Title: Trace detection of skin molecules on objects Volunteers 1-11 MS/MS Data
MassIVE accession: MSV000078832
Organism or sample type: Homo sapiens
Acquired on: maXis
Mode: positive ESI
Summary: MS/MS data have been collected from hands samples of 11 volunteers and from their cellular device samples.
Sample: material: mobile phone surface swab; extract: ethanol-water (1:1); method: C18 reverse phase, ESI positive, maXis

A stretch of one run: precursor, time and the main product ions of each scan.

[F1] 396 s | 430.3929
111.1131:15 169.0197:12 177.1091:13 198.1825:15 226.9573:11 229.2011:11 273.1852:11 274.2216:11 311.2943:100 312.3008:15 319.2213:11 321.1914:12 321.2385:11 362.9252:11 385.2257:11 391.9495:11 410.1947:12 413.3184:11 428.2744:13 428.3279:16 428.7792:16 430.3933:61

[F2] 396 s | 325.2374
80.9469:30 90.9778:32 97.1025:36 98.9832:34 107.0852:34 130.9985:46 149.1298:43 151.1452:47 184.2008:44 186.2241:30 187.2310:49 249.1560:45 267.1050:20 269.1111:34 270.2869:44 273.1358:26 283.2531:28 285.2717:30 298.8530:18 323.2172:35 323.2527:70 325.2391:100

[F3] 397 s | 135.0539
101.0077:28 135.0539:100

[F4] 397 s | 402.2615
89.0605:5 121.0119:5 125.0934:6 127.1460:6 193.1525:6 203.2513:5 237.0811:7 250.8665:7 262.1741:5 265.1678:7 281.2436:10 285.0667:5 289.1548:6 293.1691:6 297.1498:5 319.9804:5 329.2142:8 350.1532:5 363.1902:5 386.4443:7 400.2575:5 402.2592:100

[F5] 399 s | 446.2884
89.0585:11 133.0871:10 169.0478:11 173.0981:11 185.1573:15 193.1219:14 199.1464:14 219.2070:12 254.1373:12 255.1878:11 277.1006:13 307.2379:12 315.2694:12 321.3940:11 331.2161:12 347.2152:14 355.2137:12 435.7766:15 444.2318:16 444.3401:16 444.3713:12 446.2848:100

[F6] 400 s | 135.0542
75.6382:37 81.4038:33 135.0542:100

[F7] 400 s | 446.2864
89.0580:10 133.0826:8 135.0885:8 153.0926:9 155.0948:9 158.9628:8 177.1115:9 201.1217:8 235.2349:8 245.0725:8 271.0490:9 276.1447:9 303.1866:9 334.7111:12 347.1635:9 347.1931:8 403.3230:9 416.2179:8 443.2946:12 444.0026:10 444.3423:9 446.2904:100

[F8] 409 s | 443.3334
155.0355:9 205.1896:9 211.2160:8 232.1247:8 239.1649:9 266.1305:8 266.2278:7 269.2315:8 275.1871:7 311.2567:7 333.2736:8 351.3003:8 366.2857:11 368.1646:8 382.0504:7 383.0424:9 420.7382:8 425.3156:7 441.1993:7 441.3092:9 441.3474:13 443.3392:100

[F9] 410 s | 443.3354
93.0667:16 94.8655:17 109.0969:14 151.1082:15 157.1076:13 158.9928:21 161.0786:12 185.1437:17 197.0777:14 263.0828:13 299.2495:14 317.2005:35 346.2487:15 347.3190:18 374.2302:19 385.1782:12 401.2844:13 419.2706:13 426.3250:14 428.3437:13 441.3013:16 443.3353:100

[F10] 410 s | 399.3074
97.0259:12 98.9771:15 111.1171:14 198.1933:14 212.2027:12 223.1736:15 257.2220:13 275.1639:13 280.2281:13 285.2477:15 299.2377:14 310.2783:12 324.6756:17 330.1637:12 335.2971:12 341.2632:20 352.0349:14 368.7180:17 373.2267:13 383.2213:12 397.2799:27 399.3053:100

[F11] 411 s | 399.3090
115.0188:14 153.0458:15 163.8290:14 194.9336:15 202.9874:14 210.1534:19 216.1845:14 227.2236:20 262.1931:17 307.0983:15 309.3225:14 311.2895:15 315.1740:16 337.6793:15 341.2116:14 349.2081:14 352.3251:15 363.3300:16 397.1789:14 397.2769:20 397.3315:15 399.3086:100

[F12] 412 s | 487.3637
117.0911:10 133.1077:11 159.1157:9 171.0942:9 188.1216:10 201.1215:9 225.1418:8 254.1340:9 264.1321:8 271.1765:8 292.0461:8 305.2261:8 352.9458:9 384.0820:10 385.2808:10 398.2700:9 400.8103:9 421.1768:8 453.2967:11 469.3610:11 485.4040:8 487.3611:100

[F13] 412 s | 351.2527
100.0782:100 120.9220:10 140.0757:24 143.0811:59 149.1439:70 250.9447:71 253.8422:71 311.1929:36 313.2850:56 329.7225:71 332.1937:67 332.2300:44 342.2224:48 348.0343:27 349.1761:75 349.2338:68 349.2628:52

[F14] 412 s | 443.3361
91.0799:16 99.0442:14 109.1009:12 147.1251:14 285.1735:11 293.8329:12 296.8750:12 311.1859:12 355.3821:11 376.1521:13 383.3804:12 385.1855:15 395.2232:11 397.3731:12 400.2845:15 409.2635:14 415.1832:12 427.3106:13 440.3342:11 441.2108:12 441.2821:15 443.3349:100

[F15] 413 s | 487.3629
133.1007:17 161.0986:10 175.1290:10 205.1607:13 226.9477:10 235.2223:11 265.1122:9 302.2103:12 313.1924:10 323.2397:13 350.8823:10 367.1953:10 398.2180:13 400.7701:9 428.2155:10 441.1818:10 445.2894:11 453.2865:10 461.0045:12 484.5034:13 485.3360:18 487.3593:100

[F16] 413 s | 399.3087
112.1192:10 139.1358:17 166.0895:9 170.0602:10 179.0833:10 207.1855:11 241.0505:8 270.1455:12 292.9574:10 307.6769:10 311.2947:8 317.2887:12 318.1324:8 341.6671:13 360.6808:11 362.6703:14 381.2726:8 383.7271:8 397.1860:10 397.2721:19 397.2964:8 399.3086:100

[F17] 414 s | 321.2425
90.0636:16 97.1003:15 116.1413:10 151.0928:12 151.0987:9 151.1065:14 153.0998:11 155.1393:4 155.1566:13 194.8142:15 235.9428:9 287.2361:13 304.1948:9 305.2349:11 319.1408:9 319.2936:9 321.2405:100

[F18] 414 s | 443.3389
114.9739:50 120.0859:54 125.0687:59 128.1164:51 144.0702:50 164.0046:62 177.1166:68 202.9533:65 211.0423:65 271.2419:51 273.1845:58 277.0805:62 313.2067:74 333.2460:69 341.2059:56 341.2483:64 343.2351:68 347.3002:51 394.2316:53 436.2747:56 440.7560:72 441.3993:100

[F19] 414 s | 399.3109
121.1015:14 177.1299:14 204.8675:12 229.0650:12 236.0956:18 247.2409:13 297.3311:16 311.2983:18 317.2038:11 317.2817:10 333.2423:12 335.8688:14 340.2240:14 341.0168:11 353.3418:9 379.1864:10 383.2170:11 397.0086:15 397.1916:31 397.2655:11 397.2934:18 399.3087:100

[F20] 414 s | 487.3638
153.0851:12 157.0975:13 176.0568:15 244.1639:17 288.9172:12 313.2032:22 331.1725:12 340.0992:15 353.1101:12 361.7431:11 372.3279:12 387.2597:15 391.2558:14 399.2826:13 409.2234:12 422.1790:17 429.3689:16 437.3513:15 447.2896:13 451.3029:11 484.3221:12 487.3570:100

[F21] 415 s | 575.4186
173.1241:10 227.1426:8 233.1831:8 241.1742:9 255.9698:9 261.9933:9 291.1968:8 291.8930:11 317.2321:7 368.3779:8 393.2174:8 411.1812:8 453.2020:8 504.2856:8 507.2609:9 552.6409:10 553.3237:12 553.6772:9 553.9882:11 555.3419:9 573.8380:14 575.4128:100

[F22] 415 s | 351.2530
111.0437:24 113.0775:23 176.1045:17 181.1951:24 203.1406:30 232.9223:12 285.1168:19 291.1157:7 295.0790:16 322.3182:22 331.3139:27 340.2096:16 349.2306:18 349.2658:24 351.2535:100

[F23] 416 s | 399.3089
113.0690:15 129.9420:21 135.0469:10 219.1305:16 226.2115:13 240.0206:13 247.1286:13 263.2054:9 274.1389:9 290.2781:12 296.2952:20 309.2597:12 311.2967:12 352.3297:10 365.2547:16 375.0271:14 375.1581:12 384.2382:10 391.2247:10 397.2043:14 397.2693:14 399.3070:100

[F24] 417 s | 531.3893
132.9564:7 161.0736:7 189.1585:9 233.1469:8 271.1242:6 297.2079:7 315.0506:7 343.1396:7 353.2113:7 371.1855:6 377.1485:6 393.3124:7 430.1939:7 433.3264:7 439.2004:7 444.1953:7 463.2412:7 481.7130:7 493.3633:9 511.2146:7 528.7289:10 531.3875:100

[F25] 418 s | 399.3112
85.0249:17 107.0829:17 121.0950:13 142.9410:19 171.1047:16 186.1003:19 189.1132:20 193.1330:20 201.1555:13 212.1274:14 271.2356:17 282.2761:14 290.1561:13 297.1942:13 307.1821:17 317.2466:19 324.1920:13 358.1776:15 381.2693:17 397.1938:25 397.2697:19 399.3098:100

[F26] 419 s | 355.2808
99.0859:26 102.0517:22 113.0744:28 119.0714:26 127.0966:21 131.0894:31 191.1700:31 227.0619:27 238.7897:31 242.0431:21 245.2342:21 261.0641:26 263.2022:31 263.2343:32 313.2825:25 313.3091:25 331.3045:41 337.2812:26 338.3290:30 339.2711:27 353.1777:28 355.2771:100

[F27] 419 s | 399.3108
99.0523:9 107.0891:7 108.0793:7 109.1011:9 135.1208:10 138.9296:7 163.0738:7 164.1576:11 245.0755:7 261.1636:9 269.1335:8 307.1856:8 319.1979:9 327.8549:7 336.1717:11 336.3066:9 338.0852:11 369.8646:8 386.7020:7 397.1882:9 397.3062:8 399.3071:100

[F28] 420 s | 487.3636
86.0919:11 91.0554:11 133.1036:43 136.9231:13 147.0798:20 149.0948:14 161.1241:11 171.0985:11 189.1112:20 195.1337:11 223.1112:12 241.0292:13 251.1373:12 271.1766:16 275.1969:15 318.2108:11 387.0189:12 405.1943:14 439.2295:12 485.2892:15 485.3735:15 487.3578:100

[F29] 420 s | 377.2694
87.0207:34 145.9408:37 156.1393:37 181.1602:23 212.1100:15 265.1384:26 270.0217:35 296.2691:22 309.2177:22 317.2040:22 330.2721:21 330.8543:21 331.2306:20 337.2008:20 353.2001:20 359.0664:21 363.2884:20 369.6963:28 375.1888:17 375.2543:33 375.2799:22 377.2656:100

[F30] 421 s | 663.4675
133.0847:5 220.9298:6 227.1215:6 231.1103:6 233.8091:7 252.1624:11 253.1139:8 290.8880:6 307.0841:6 307.2549:5 317.2108:6 402.8592:7 476.2192:7 636.9931:6 637.7312:6 643.4344:6 645.4793:6 648.8693:6 659.8737:6 660.4151:12 661.1772:8 663.4660:100

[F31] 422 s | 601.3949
108.0874:14 126.1385:15 230.0774:14 265.1673:14 267.1758:14 273.1581:19 285.1768:14 285.2743:16 308.9166:19 315.1913:12 336.0984:18 355.2809:19 375.1961:12 377.2484:13 403.2784:15 523.7505:13 541.0970:18 565.3839:12 576.6760:14 599.3511:13 599.8484:13 601.3900:100

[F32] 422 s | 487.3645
85.0302:7 103.0767:8 125.0974:8 129.0545:7 131.0868:7 134.1006:8 147.0809:25 149.0952:8 153.0956:10 154.9410:9 171.0980:9 207.8844:8 217.9628:9 220.9356:7 238.1749:9 257.2311:7 303.9968:8 338.2171:8 367.7593:9 403.1772:8 467.2642:9 487.3581:100

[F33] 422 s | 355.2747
99.0648:30 100.0741:26 115.0587:27 121.0969:22 131.0891:22 151.1470:22 185.1542:27 234.0949:21 265.2545:25 273.1907:30 286.1817:22 289.1588:28 299.1855:27 303.1943:28 331.1901:38 331.2842:24 331.3160:23 338.3419:23 340.2786:27 349.3091:26 350.3122:23 355.2750:100

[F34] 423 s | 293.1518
135.0582:39 143.0452:100 144.0438:33 158.9624:37 233.0644:38 263.1080:35 266.1266:39 282.2120:45

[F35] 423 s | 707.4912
189.1182:18 243.1578:19 271.1957:16 278.2567:14 298.1715:16 379.2905:13 398.2415:16 409.1787:15 415.9654:14 451.3151:13 466.3489:15 483.2453:13 561.3284:13 580.3398:16 615.7538:18 647.9419:13 686.4260:19 688.4440:15 703.3863:15 704.7690:14 705.4498:14 707.4927:100

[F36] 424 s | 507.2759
160.1133:13 191.1068:11 197.1280:13 201.1301:11 222.8053:11 227.1697:10 228.1089:9 243.2451:10 248.0580:9 251.1625:9 289.0696:10 314.1685:13 327.2048:10 339.2857:10 361.6677:14 368.1963:10 392.2481:11 452.3729:10 505.3165:14 505.3507:21 505.6558:14 507.2730:100

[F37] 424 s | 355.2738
119.0855:26 123.1125:25 135.0006:27 149.1028:23 173.0692:23 226.0380:30 229.0862:26 241.2052:26 243.1272:26 245.2257:58 246.2258:23 263.2325:25 263.2731:24 267.1631:40 286.1789:23 309.0219:23 317.0092:24 322.1825:28 331.2964:64 335.2071:28 353.7310:25 355.2773:100

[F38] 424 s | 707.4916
146.0946:12 174.9240:13 287.1824:10 305.1602:9 315.1917:11 349.2751:10 355.2476:11 367.1729:19 374.2995:10 383.1823:10 442.3988:13 479.3281:11 507.2755:11 525.3272:10 621.8751:13 639.4307:12 657.9039:12 664.2192:13 680.0175:12 703.4457:12 705.4292:19 707.4871:100

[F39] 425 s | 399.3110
108.0919:6 135.1187:5 159.1110:7 179.1743:6 187.1765:6 210.2576:4 213.1688:4 246.1544:8 287.1222:4 289.1681:6 302.7888:5 304.0360:5 307.1790:6 327.0779:6 345.9421:7 352.3153:5 356.2948:7 365.3046:6 381.2154:5 397.1954:6 397.3331:13 399.3063:100

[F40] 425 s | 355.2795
131.0440:16 179.1796:15 216.0562:15 231.2107:15 246.2324:16 247.1414:14 263.2316:18 264.1294:16 264.2328:15 286.1726:15 296.1223:15 303.1814:25 310.1982:18 331.1789:22 331.3066:17 332.3022:15 333.2994:16 334.2932:18 337.2712:16 353.1573:26 353.2660:30 355.2812:100

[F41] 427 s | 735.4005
109.0679:18 134.0872:17 219.1248:18 347.2452:19 406.3205:16 442.2319:16 509.2787:25 539.3046:17 616.4399:16 682.3852:19 687.4236:18 687.8669:22 709.0596:20 709.4357:18 710.4319:16 715.8920:16 717.1643:19 719.6538:17 732.6288:24 733.4719:23 733.7921:17 735.3982:100

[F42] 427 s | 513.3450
125.0733:25 157.0977:23 168.1286:19 173.0825:25 186.9778:23 191.1839:23 226.9602:26 286.0816:24 311.1129:22 331.2237:23 332.7892:23 340.1108:21 343.2467:20 387.8061:22 389.2487:22 397.2075:30 470.3273:21 495.3410:21 510.3384:28 511.3333:21 511.7772:22 513.3379:100

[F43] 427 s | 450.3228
82.0619:68 118.0958:71 119.0856:63 147.0772:67 172.9491:68 174.0100:67 188.0809:63 200.0880:92 214.0437:84 239.1557:60 251.1344:76 255.2334:63 273.2671:87 283.2562:68 339.1725:70 358.3058:83 410.8391:62 426.9169:68 432.2345:100 432.3337:65 434.3251:73 444.2711:70

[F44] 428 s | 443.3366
93.0706:3 115.1319:4 121.1104:4 218.9327:3 263.1377:3 267.1437:3 276.1480:4 283.1188:3 283.7617:4 308.0368:3 332.1435:4 337.2155:4 340.7125:3 376.1488:4 379.1872:3 397.1835:4 397.9489:4 401.1850:4 405.1264:3 441.1742:4 441.2744:3 443.3344:100

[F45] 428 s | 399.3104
123.1147:5 212.2636:7 212.9799:4 243.7945:5 283.2694:4 308.0089:5 310.3134:6 311.1829:8 335.3008:7 345.7420:5 349.0931:5 363.9598:5 369.7079:5 376.2453:4 379.3030:5 379.7563:8 383.4005:6 384.2967:6 389.2328:8 397.1992:21 397.2760:9 399.3073:100

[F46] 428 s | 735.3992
307.2659:15 353.0283:14 407.1866:15 448.2581:14 492.3214:15 501.9352:14 554.4711:14 616.4437:19 648.9463:15 650.8375:15 676.7025:16 681.8654:20 710.7231:15 712.8085:14 716.7858:17 722.4412:14 731.4324:17 732.7630:17 733.2588:16 733.3738:15 733.6516:15 735.3925:100

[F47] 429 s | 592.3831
88.0834:25 186.0271:32 208.1230:35 232.1307:33 252.0838:25 294.1335:25 328.7415:30 359.1834:29 364.3014:28 366.3123:38 385.2994:30 395.3662:29 443.3198:25 501.3116:28 553.3331:27 555.3379:30 579.6323:34 581.3525:30 589.3016:29 589.8762:25 590.3691:26 592.3831:100

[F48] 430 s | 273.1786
173.0040:4 197.1868:27 230.2169:24 236.0379:35 273.1783:100

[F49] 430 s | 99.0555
99.0542:100

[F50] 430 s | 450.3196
74.9341:23 89.0624:33 109.1094:27 159.1209:32 171.1308:30 192.1200:24 273.2079:24 285.1606:24 297.7157:29 352.1336:27 360.3114:25 381.2307:27 384.1604:29 386.3348:33 388.2644:40 404.3063:32 408.1184:22 431.1435:25 432.3626:24 447.2650:27 447.3085:28 450.3211:100

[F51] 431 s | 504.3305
76.0730:12 116.9853:10 190.1184:13 191.1591:10 199.1298:10 250.1771:11 254.1470:12 260.1235:9 273.1652:13 293.2032:11 299.0934:12 340.2208:12 351.2109:10 373.1963:10 395.2201:10 440.3017:9 459.3032:11 493.3460:9 501.3341:10 501.7706:9 502.3787:21 504.3250:100

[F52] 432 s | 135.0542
117.9639:9 135.0533:100

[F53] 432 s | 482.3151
102.0698:12 125.9734:10 133.0981:35 133.1192:11 153.0910:10 155.0948:16 163.1500:11 167.1294:11 189.1295:11 201.1244:10 251.1373:9 308.2287:10 331.1799:11 385.2601:13 433.1566:12 439.3169:10 440.1511:10 472.8188:11 475.2567:10 479.3032:18 479.3455:10 482.3122:100

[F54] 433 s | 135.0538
134.0687:28 134.7328:24 135.0536:100

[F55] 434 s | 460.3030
89.0602:14 102.0658:15 141.1656:11 157.0827:14 161.1620:13 223.0875:11 225.0524:13 232.1277:14 250.9704:13 263.1345:12 285.1773:11 297.1599:12 305.0595:14 351.6955:11 369.7041:14 399.1877:12 404.4022:13 416.2788:16 449.3409:19 457.3290:11 458.2805:12 460.3023:100

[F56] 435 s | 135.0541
116.9530:18 135.0518:100

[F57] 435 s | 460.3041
131.0871:6 154.0933:5 156.9655:6 187.0919:8 187.1490:7 197.9694:8 198.1009:5 223.1320:5 227.1817:6 231.1288:4 315.9584:5 413.1479:6 418.8106:5 440.3222:7 449.3018:6 450.2941:6 456.6554:6 457.3179:10 458.2506:6 458.3326:9 458.5316:8 460.3004:100

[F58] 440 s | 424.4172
123.1205:17 142.9383:10 143.1262:12 151.1470:11 156.1414:8 159.1104:8 177.1269:12 232.1271:9 235.2129:10 252.2379:10 288.9134:8 297.1728:8 299.1991:9 308.6681:10 329.1734:9 350.2079:9 354.1642:10 358.1692:8 402.2442:11 403.4657:8 422.3011:8 424.4146:100

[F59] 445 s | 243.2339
97.0630:39 103.0728:33 104.0788:36 109.0989:37 174.9423:30 201.1835:34 227.2145:5 236.8143:5 243.2337:100

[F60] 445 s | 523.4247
84.0939:40 89.0574:35 99.1175:31 109.0989:27 131.1098:37 133.0852:100 167.1884:35 177.1119:36 211.1261:43 217.1622:27 225.1655:30 231.1074:28 281.1942:29 285.3483:32 294.1093:38 299.1342:29 299.2477:36 327.1961:27 329.3053:33 521.3093:31 521.3748:27 523.4245:91

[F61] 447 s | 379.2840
90.9756:16 105.0325:15 167.0726:15 232.0819:10 233.0768:18 250.0571:13 250.1074:9 252.2603:13 265.1414:15 288.1131:13 308.2667:11 329.1962:25 332.2771:14 333.2930:18 336.3171:12 337.1675:11 337.1967:14 338.9557:9 345.6748:18 358.1997:19 377.2692:18 379.2797:100

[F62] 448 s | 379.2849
106.9491:20 163.1575:8 170.1614:17 193.0250:21 213.0348:19 232.0941:25 233.0768:11 241.0753:16 250.0896:16 285.0493:15 301.2189:11 307.8619:8 308.1586:18 320.1933:18 321.2476:17 322.2072:12 332.2881:14 335.1766:23 337.1457:5 350.1861:25 379.2800:100

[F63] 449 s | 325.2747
90.0843:10 97.0670:14 137.1373:13 140.0335:2 147.1566:4 169.1900:9 185.7991:3 187.0047:12 193.1964:8 194.1153:11 194.9975:9 221.1547:12 284.2910:9 285.2912:8 290.9288:15 299.1824:8 301.7336:6 308.0714:6 322.6716:13 323.2504:7 325.2727:100
